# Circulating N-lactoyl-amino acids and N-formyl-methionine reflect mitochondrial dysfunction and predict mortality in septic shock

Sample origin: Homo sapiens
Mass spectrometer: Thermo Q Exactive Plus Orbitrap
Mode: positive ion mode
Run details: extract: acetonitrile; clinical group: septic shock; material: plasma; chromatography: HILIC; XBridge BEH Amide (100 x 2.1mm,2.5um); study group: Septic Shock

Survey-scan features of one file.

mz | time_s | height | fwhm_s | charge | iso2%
87.044 | 228 | 1.4e5 | 7 | - | -
228.929 | 228 | 1.3e5 | 6 | - | -
186.944 | 228 | 1.3e5 | 8 | - | -
547.239 | 228 | 1.2e5 | 5 | - | -
381.138 | 228 | 9.1e4 | 7 | - | -
128.071 | 229 | 1.7e6 | 8 | 1 | 16
253.109 | 229 | 1.1e6 | 7 | 1 | -
270.136 | 229 | 9.9e5 | 8 | 1 | -
120.045 | 229 | 3.2e5 | 5 | - | -
252.113 | 229 | 2.7e5 | 6 | - | -
357.129 | 229 | 2.6e5 | 5 | - | -
185.117 | 229 | 2.2e5 | 8 | - | -
298.128 | 229 | 1.5e5 | 5 | - | -
340.103 | 229 | 1.3e5 | 5 | - | -
255.238 | 229 | 1.2e5 | 7 | - | -
201.033 | 231 | 1.4e6 | 6 | - | -
112.039 | 231 | 1.2e6 | 5 | - | -
246.043 | 231 | 8.2e5 | 7 | - | -
264.054 | 231 | 7.6e5 | 6 | - | -
327.119 | 231 | 7.5e5 | 4 | - | -
100.022 | 231 | 6.2e5 | 6 | - | -
80.948 | 231 | 4.6e5 | 7 | - | -
228.098 | 231 | 4.2e5 | 5 | - | -
275.160 | 231 | 3.9e5 | 6 | - | -
192.038 | 231 | 3.6e5 | 7 | - | -
273.145 | 231 | 2.8e5 | 5 | - | -
655.272 | 231 | 2.8e5 | 6 | - | -
308.018 | 231 | 2.3e5 | 6 | - | -
229.118 | 231 | 2.3e5 | 6 | - | -
257.150 | 231 | 2.3e5 | 6 | - | -
103.050 | 231 | 2.2e5 | 8 | - | -
272.070 | 231 | 1.5e5 | 7 | - | -
506.250 | 231 | 1.5e5 | 7 | - | -
384.128 | 231 | 1.4e5 | 10 | - | -
541.265 | 231 | 9.9e4 | 5 | - | -
96.922 | 231 | 9.8e4 | 7 | - | -
371.139 | 231 | 9.7e4 | 9 | - | -
89.035 | 231 | 9.4e4 | 11 | - | -
122.081 | 232 | 1.7e6 | 8 | 1 | -
167.045 | 232 | 1.4e6 | 5 | - | -
162.055 | 232 | 1.4e6 | 5 | - | -
310.092 | 232 | 9.0e5 | 5 | 1 | -
178.053 | 232 | 5.7e5 | 7 | - | -
298.115 | 232 | 5.0e5 | 5 | - | -
100.112 | 232 | 4.7e5 | 8 | - | -
380.134 | 232 | 4.0e5 | 11 | - | -
355.150 | 232 | 3.9e5 | 4 | - | -
360.069 | 232 | 3.8e5 | 4 | - | -
269.139 | 232 | 3.7e5 | 7 | - | -
269.088 | 232 | 3.7e5 | 5 | - | -
337.143 | 232 | 3.3e5 | 9 | - | -
300.057 | 232 | 3.3e5 | 4 | - | -
118.065 | 232 | 3.3e5 | 6 | - | -
215.049 | 232 | 3.1e5 | 5 | - | -
346.064 | 232 | 3.1e5 | 6 | - | -
166.072 | 232 | 2.9e5 | 6 | - | -
152.057 | 232 | 2.8e5 | 7 | - | -
122.032 | 232 | 2.8e5 | 9 | - | -
249.021 | 232 | 2.6e5 | 5 | - | -
251.075 | 232 | 2.6e5 | 6 | - | -
132.102 | 232 | 2.3e5 | 8 | - | -
235.098 | 232 | 2.2e5 | 9 | - | -
275.106 | 232 | 2.0e5 | 22 | - | -
160.043 | 232 | 2.0e5 | 7 | - | -
166.086 | 232 | 1.9e5 | 8 | - | -
206.118 | 232 | 1.8e5 | 8 | - | -
175.108 | 232 | 1.7e5 | 9 | - | -
82.945 | 232 | 1.6e5 | 16 | - | -
456.198 | 232 | 1.5e5 | 4 | - | -
170.081 | 232 | 1.5e5 | 7 | - | -
175.023 | 232 | 1.4e5 | 6 | - | -
168.017 | 232 | 1.3e5 | 5 | - | -
408.179 | 232 | 1.2e5 | 7 | - | -
301.187 | 232 | 1.2e5 | 17 | - | -
240.098 | 232 | 1.1e5 | 5 | - | -
250.080 | 232 | 1.1e5 | 5 | - | -
147.003 | 232 | 1.1e5 | 6 | - | -
154.061 | 232 | 9.8e4 | 7 | - | -
129.102 | 232 | 9.7e4 | 8 | - | -
366.119 | 232 | 9.5e4 | 5 | - | -
175.086 | 232 | 8.5e4 | 12 | - | -
368.254 | 232 | 8.4e4 | 7 | - | -
251.128 | 232 | 8.4e4 | 6 | - | -
275.091 | 233 | 9.7e5 | 5 | - | -
152.043 | 233 | 8.9e5 | 7 | - | -
348.048 | 233 | 7.6e5 | 6 | 1 | -
442.161 | 233 | 5.0e5 | 7 | 1 | -
98.060 | 233 | 4.4e5 | 6 | - | -
133.052 | 233 | 3.6e5 | 6 | - | -
298.167 | 233 | 3.6e5 | 6 | - | -
172.097 | 233 | 3.6e5 | 6 | - | -
530.333 | 233 | 3.5e5 | 5 | - | -
179.074 | 233 | 3.0e5 | 5 | - | -
287.160 | 233 | 2.6e5 | 5 | - | -
274.095 | 233 | 2.1e5 | 6 | - | -
287.100 | 233 | 2.0e5 | 7 | - | -
301.253 | 233 | 1.8e5 | 5 | - | -
225.062 | 233 | 1.8e5 | 5 | - | -
204.066 | 233 | 1.7e5 | 4 | - | -
328.212 | 233 | 1.5e5 | 14 | - | -
379.065 | 233 | 1.4e5 | 7 | - | -
261.095 | 233 | 1.3e5 | 6 | - | -
236.103 | 233 | 1.2e5 | 5 | - | -
173.129 | 233 | 1.1e5 | 9 | - | -
262.147 | 233 | 1.1e5 | 5 | - | -
222.076 | 233 | 1.0e5 | 5 | - | -
141.018 | 233 | 9.8e4 | 14 | - | -
314.144 | 233 | 9.7e4 | 5 | - | -
297.171 | 233 | 9.3e4 | 6 | - | -
210.113 | 233 | 8.0e4 | 5 | - | -
535.277 | 234 | 9.2e5 | 4 | 1 | -
522.283 | 234 | 7.5e5 | 5 | 1 | -
220.129 | 234 | 6.7e5 | 5 | - | -
354.056 | 234 | 4.9e5 | 6 | 1 | -
499.206 | 234 | 4.0e5 | 6 | 1 | -
494.251 | 234 | 3.2e5 | 5 | - | -
291.068 | 234 | 2.6e5 | 6 | - | -
319.117 | 234 | 1.7e5 | 6 | - | -
357.050 | 234 | 1.7e5 | 4 | - | -
515.180 | 234 | 1.5e5 | 5 | - | -
106.065 | 234 | 1.5e5 | 7 | - | -
274.165 | 234 | 1.3e5 | 6 | - | -
720.216 | 234 | 1.1e5 | 5 | - | -
698.234 | 234 | 1.1e5 | 7 | - | -
431.221 | 234 | 1.0e5 | 7 | - | -
188.103 | 234 | 9.3e4 | 6 | - | -
132.045 | 234 | 8.0e4 | 10 | - | -
370.030 | 234 | 7.7e4 | 5 | - | -
162.076 | 235 | 1.7e6 | 6 | 1 | -
168.066 | 235 | 1.7e6 | 6 | 1 | -
171.063 | 235 | 9.7e5 | 5 | - | -
174.088 | 235 | 4.8e5 | 6 | - | -
191.114 | 235 | 4.0e5 | 7 | - | -
431.181 | 235 | 3.9e5 | 5 | 1 | -
211.069 | 235 | 3.7e5 | 7 | - | -
131.082 | 235 | 3.3e5 | 7 | - | -
208.100 | 235 | 2.1e5 | 7 | - | -
291.119 | 235 | 2.0e5 | 9 | - | -
134.027 | 235 | 1.7e5 | 6 | - | -
113.071 | 235 | 1.4e5 | 8 | - | -
140.107 | 235 | 1.3e5 | 6 | - | -
376.269 | 235 | 9.2e4 | 6 | - | -
174.039 | 235 | 8.1e4 | 6 | - | -
313.101 | 237 | 1.3e6 | 7 | 1 | -
168.102 | 237 | 8.4e5 | 9 | 1 | -
150.092 | 237 | 6.5e5 | 9 | 1 | -
213.096 | 237 | 6.2e5 | 7 | - | -
326.196 | 237 | 5.4e5 | 7 | 1 | -
329.074 | 237 | 2.9e5 | 7 | - | -
173.165 | 237 | 2.5e5 | 6 | - | -
194.054 | 237 | 2.2e5 | 7 | - | -
213.110 | 237 | 2.0e5 | 5 | - | -
152.071 | 237 | 1.9e5 | 7 | - | -
155.045 | 237 | 1.6e5 | 9 | - | -
208.118 | 237 | 1.4e5 | 7 | - | -
252.134 | 237 | 1.3e5 | 10 | - | -
237.087 | 237 | 1.1e5 | 5 | - | -
374.254 | 237 | 7.6e4 | 12 | - | -
232.166 | 238 | 8.4e5 | 6 | 1 | -
156.102 | 238 | 5.4e5 | 6 | - | -
219.170 | 238 | 3.7e5 | 6 | - | -
287.124 | 238 | 3.6e5 | 9 | - | -
212.068 | 238 | 3.1e5 | 5 | 1 | -
271.104 | 238 | 2.5e5 | 7 | - | -
479.166 | 238 | 1.8e5 | 9 | - | -
139.062 | 238 | 1.4e5 | 9 | - | -
347.218 | 238 | 1.0e5 | 5 | - | -
405.173 | 238 | 9.0e4 | 7 | - | -
101.060 | 238 | 7.6e4 | 6 | - | -
238.071 | 238 | 7.6e4 | 5 | - | -
183.069 | 239 | 1.3e6 | 7 | 1 | 4
205.051 | 239 | 8.9e5 | 7 | 1 | -
297.088 | 239 | 1.8e5 | 7 | - | -
136.048 | 239 | 1.5e5 | 10 | - | -
311.146 | 239 | 1.2e5 | 7 | - | -
165.058 | 239 | 7.6e4 | 5 | - | -
204.087 | 240 | 3.8e5 | 6 | - | -
160.133 | 240 | 3.1e5 | 7 | - | -
222.097 | 240 | 1.7e5 | 6 | - | -
500.286 | 240 | 1.7e5 | 6 | - | -
195.063 | 240 | 1.7e5 | 5 | - | -
162.022 | 240 | 1.7e5 | 6 | - | -
73.076 | 240 | 1.6e5 | 7 | - | -
346.018 | 240 | 1.4e5 | 5 | - | -
244.154 | 241 | 1.5e6 | 6 | 1 | -
302.196 | 241 | 6.6e5 | 9 | 1 | -
104.992 | 241 | 2.1e5 | 12 | - | -
228.087 | 241 | 1.7e5 | 6 | - | -
157.047 | 241 | 1.4e5 | 5 | - | -
200.128 | 241 | 7.6e4 | 9 | - | -
197.079 | 243 | 1.5e6 | 5 | - | -
87.055 | 243 | 8.4e5 | 5 | - | -
138.055 | 243 | 7.3e5 | 7 | 1 | -
234.091 | 243 | 5.0e5 | 5 | - | -
558.291 | 243 | 4.3e5 | 6 | - | -
280.049 | 243 | 3.2e5 | 5 | - | -
215.089 | 243 | 3.1e5 | 5 | - | -
100.112 | 243 | 2.6e5 | 17 | - | -
175.096 | 243 | 2.3e5 | 7 | - | -
198.020 | 243 | 2.0e5 | 6 | - | -
306.986 | 243 | 1.8e5 | 6 | - | -
346.223 | 243 | 1.2e5 | 8 | - | -
157.086 | 243 | 1.2e5 | 11 | - | -
563.246 | 243 | 1.2e5 | 5 | - | -
288.996 | 243 | 9.5e4 | 7 | - | -
176.128 | 244 | 1.0e6 | 11 | 1 | -
159.092 | 244 | 9.8e5 | 6 | - | -
462.197 | 244 | 6.6e5 | 5 | 1 | -
409.187 | 244 | 4.6e5 | 5 | 1 | -
332.074 | 244 | 4.2e5 | 6 | 1 | -
467.153 | 244 | 3.7e5 | 5 | - | -
327.119 | 244 | 3.6e5 | 5 | - | -
310.092 | 244 | 3.5e5 | 5 | - | -
132.081 | 244 | 3.4e5 | 6 | - | -
267.088 | 244 | 2.6e5 | 6 | - | -
172.061 | 244 | 2.6e5 | 5 | - | -
514.182 | 244 | 2.3e5 | 5 | - | -
362.084 | 244 | 2.1e5 | 5 | - | -
130.065 | 244 | 1.9e5 | 7 | - | -
348.048 | 244 | 1.9e5 | 5 | - | -
126.066 | 244 | 1.7e5 | 10 | - | -
251.128 | 244 | 1.7e5 | 10 | - | -
462.233 | 244 | 1.5e5 | 7 | - | -
798.269 | 244 | 1.5e5 | 7 | - | -
157.076 | 244 | 1.5e5 | 6 | - | -
209.117 | 244 | 1.2e5 | 7 | - | -
130.123 | 244 | 1.2e5 | 9 | - | -
269.138 | 244 | 1.2e5 | 5 | - | -
331.227 | 244 | 9.3e4 | 5 | - | -
565.262 | 245 | 1.1e6 | 5 | 1 | -
146.060 | 245 | 7.5e5 | 7 | - | -
271.075 | 245 | 7.0e5 | 5 | - | -
304.212 | 245 | 6.7e5 | 7 | 1 | -
176.069 | 245 | 6.0e5 | 7 | - | -
351.031 | 245 | 4.2e5 | 5 | - | -
267.123 | 245 | 3.8e5 | 6 | - | -
144.081 | 245 | 3.8e5 | 8 | - | -
293.057 | 245 | 3.3e5 | 6 | - | -
115.039 | 245 | 3.3e5 | 7 | - | -
536.181 | 245 | 3.0e5 | 5 | - | -
183.102 | 245 | 2.9e5 | 6 | - | -
241.105 | 245 | 2.7e5 | 8 | - | -
307.115 | 245 | 2.6e5 | 6 | - | -
105.066 | 245 | 2.5e5 | 6 | - | -
88.087 | 245 | 2.3e5 | 8 | - | -
206.095 | 245 | 1.9e5 | 6 | - | -
288.130 | 245 | 1.8e5 | 8 | - | -
290.196 | 245 | 1.5e5 | 15 | - | -
170.060 | 245 | 1.5e5 | 5 | - | -
411.172 | 245 | 1.5e5 | 5 | - | -
587.244 | 245 | 1.4e5 | 6 | - | -
475.171 | 245 | 1.4e5 | 5 | - | -
435.154 | 245 | 1.3e5 | 5 | - | -
268.104 | 245 | 1.2e5 | 6 | - | -
135.003 | 245 | 1.2e5 | 12 | - | -
117.057 | 245 | 1.2e5 | 7 | - | -
138.013 | 245 | 1.0e5 | 6 | - | -
313.216 | 245 | 8.6e4 | 6 | - | -
285.132 | 245 | 8.4e4 | 8 | - | -
513.299 | 245 | 7.9e4 | 6 | - | -
243.053 | 246 | 1.7e6 | 6 | 1 | 7
118.065 | 246 | 1.1e6 | 8 | 1 | 10
249.061 | 246 | 6.4e5 | 8 | 1 | -
98.060 | 246 | 3.9e5 | 7 | - | -
200.139 | 246 | 3.7e5 | 8 | - | -
319.143 | 246 | 3.6e5 | 6 | - | -
283.072 | 246 | 3.6e5 | 7 | - | -
281.031 | 246 | 3.5e5 | 5 | - | -
203.053 | 246 | 3.5e5 | 12 | - | -
257.063 | 246 | 3.0e5 | 5 | - | -
190.086 | 246 | 3.0e5 | 7 | - | -
126.012 | 246 | 3.0e5 | 5 | - | -
97.028 | 246 | 2.8e5 | 7 | - | -
708.359 | 246 | 2.6e5 | 5 | - | -
287.160 | 246 | 2.6e5 | 5 | - | -
257.074 | 246 | 2.4e5 | 6 | - | -
97.065 | 246 | 2.4e5 | 6 | - | -
164.038 | 246 | 2.3e5 | 6 | - | -
85.040 | 246 | 2.2e5 | 52 | - | -
394.995 | 246 | 1.9e5 | 5 | - | -
275.064 | 246 | 1.7e5 | 5 | - | -
240.123 | 246 | 1.6e5 | 5 | - | -
477.212 | 246 | 1.2e5 | 16 | - | -
93.070 | 246 | 1.2e5 | 6 | - | -
272.124 | 246 | 1.1e5 | 6 | - | -
282.027 | 246 | 1.1e5 | 8 | - | -
349.135 | 246 | 1.1e5 | 5 | - | -
158.118 | 246 | 1.1e5 | 14 | - | -
102.046 | 246 | 8.8e4 | 5 | - | -
74.024 | 246 | 8.8e4 | 8 | - | -
378.240 | 246 | 7.8e4 | 16 | - | -
231.074 | 247 | 1.8e6 | 6 | 1 | -
115.075 | 247 | 1.5e6 | 5 | - | -
149.060 | 247 | 1.0e6 | 7 | 1 | -
131.049 | 247 | 9.4e5 | 7 | - | -
198.062 | 247 | 8.5e5 | 6 | - | -
210.050 | 247 | 6.7e5 | 8 | - | -
107.049 | 247 | 6.7e5 | 7 | - | -
167.084 | 247 | 5.0e5 | 7 | - | -
91.054 | 247 | 4.5e5 | 9 | - | -
365.207 | 247 | 3.9e5 | 6 | 1 | -
220.044 | 247 | 2.9e5 | 5 | - | -
666.389 | 247 | 2.8e5 | 6 | 1 | -
247.048 | 247 | 2.3e5 | 6 | - | -
121.078 | 247 | 1.9e5 | 6 | - | -
342.212 | 247 | 1.8e5 | 5 | - | -
668.400 | 247 | 1.7e5 | 6 | - | -
207.113 | 247 | 1.7e5 | 5 | - | -
77.038 | 247 | 1.5e5 | 7 | - | -
297.105 | 247 | 1.5e5 | 6 | - | -
87.026 | 247 | 1.3e5 | 7 | - | -
245.150 | 247 | 1.3e5 | 5 | - | -
172.119 | 247 | 1.2e5 | 14 | - | -
178.071 | 247 | 1.2e5 | 7 | - | -
148.076 | 247 | 9.4e4 | 5 | - | -
159.113 | 247 | 7.6e4 | 12 | - | -
622.364 | 249 | 1.4e6 | 6 | 1 | -
290.135 | 249 | 1.2e6 | 8 | 1 | -
202.107 | 249 | 1.2e6 | 7 | 1 | -
142.086 | 249 | 1.0e6 | 6 | - | -
319.069 | 249 | 8.6e5 | 5 | - | -
94.065 | 249 | 6.2e5 | 7 | - | -
325.176 | 249 | 5.8e5 | 5 | - | -
104.071 | 249 | 5.5e5 | 7 | - | -
472.211 | 249 | 5.4e5 | 3 | - | -
85.028 | 249 | 4.9e5 | 9 | - | -
339.166 | 249 | 4.8e5 | 5 | - | -
144.066 | 249 | 4.6e5 | 8 | - | -
275.124 | 249 | 4.2e5 | 6 | 1 | -
136.076 | 249 | 3.7e5 | 7 | - | -
214.087 | 249 | 3.4e5 | 7 | - | -
130.050 | 249 | 2.8e5 | 6 | - | -
234.167 | 249 | 2.8e5 | 6 | - | -
253.056 | 249 | 2.5e5 | 8 | - | -
218.150 | 249 | 2.4e5 | 6 | - | -
352.148 | 249 | 2.0e5 | 5 | - | -
214.144 | 249 | 1.7e5 | 14 | - | -
236.171 | 249 | 1.4e5 | 6 | - | -
583.294 | 249 | 1.2e5 | 5 | - | -
433.182 | 249 | 1.2e5 | 7 | - | -
163.086 | 249 | 1.1e5 | 6 | - | -
218.064 | 249 | 1.0e5 | 7 | - | -
173.081 | 249 | 9.9e4 | 8 | - | -
249.123 | 249 | 9.8e4 | 6 | - | -
127.087 | 249 | 8.3e4 | 20 | - | -
205.155 | 249 | 8.2e4 | 5 | - | -
646.416 | 250 | 9.3e5 | 7 | 1 | 7
330.166 | 250 | 5.7e5 | 5 | - | -
313.086 | 250 | 5.0e5 | 5 | - | -
75.068 | 250 | 3.6e5 | 7 | - | -
146.081 | 250 | 3.2e5 | 6 | - | -
191.150 | 250 | 3.0e5 | 7 | - | -
393.042 | 250 | 2.7e5 | 5 | - | -
198.053 | 250 | 2.7e5 | 5 | - | -
539.267 | 250 | 2.6e5 | 5 | - | -
335.067 | 250 | 2.1e5 | 3 | - | -
794.468 | 250 | 2.0e5 | 5 | - | -
260.160 | 250 | 1.5e5 | 7 | - | -
673.353 | 250 | 1.5e5 | 6 | - | -
228.027 | 250 | 1.5e5 | 8 | - | -
417.336 | 250 | 9.7e4 | 5 | - | -
233.152 | 250 | 8.6e4 | 6 | - | -
149.019 | 251 | 8.8e5 | 8 | - | -
296.149 | 251 | 8.7e5 | 6 | - | -
300.181 | 251 | 7.2e5 | 6 | 1 | -
495.241 | 251 | 6.0e5 | 5 | - | -
155.045 | 251 | 4.9e5 | 5 | - | -
651.371 | 251 | 3.5e5 | 6 | 1 | -
154.061 | 251 | 3.4e5 | 6 | - | -
629.390 | 251 | 3.4e5 | 6 | - | -
171.063 | 251 | 2.5e5 | 3 | - | -
149.023 | 251 | 2.2e5 | 75 | - | -
511.215 | 251 | 1.7e5 | 5 | - | -
664.369 | 251 | 1.5e5 | 6 | - | -
177.027 | 251 | 1.2e5 | 5 | - | -
243.028 | 251 | 1.1e5 | 7 | - | -
176.139 | 251 | 1.0e5 | 26 | - | -
185.128 | 251 | 8.9e4 | 6 | - | -
380.256 | 251 | 8.3e4 | 19 | - | -
284.064 | 252 | 1.2e6 | 6 | - | -
219.098 | 252 | 1.1e6 | 6 | 1 | -
112.051 | 252 | 9.6e5 | 7 | - | -
451.215 | 252 | 8.8e5 | 5 | - | -
244.093 | 252 | 5.9e5 | 6 | - | -
173.092 | 252 | 5.8e5 | 7 | - | -
162.076 | 252 | 5.4e5 | 10 | - | -
256.118 | 252 | 4.7e5 | 6 | - | -
326.146 | 252 | 4.5e5 | 8 | - | -
266.075 | 252 | 4.3e5 | 7 | - | -
420.172 | 252 | 4.3e5 | 6 | - | -
475.209 | 252 | 4.1e5 | 5 | - | -
467.189 | 252 | 2.6e5 | 5 | - | -
337.053 | 252 | 2.0e5 | 5 | - | -
429.233 | 252 | 1.8e5 | 5 | - | -
223.021 | 252 | 1.6e5 | 7 | - | -
497.191 | 252 | 1.6e5 | 5 | - | -
263.111 | 252 | 1.2e5 | 12 | - | -
154.050 | 252 | 1.2e5 | 5 | - | -
282.049 | 252 | 9.7e4 | 6 | - | -
189.160 | 252 | 8.5e4 | 6 | - | -
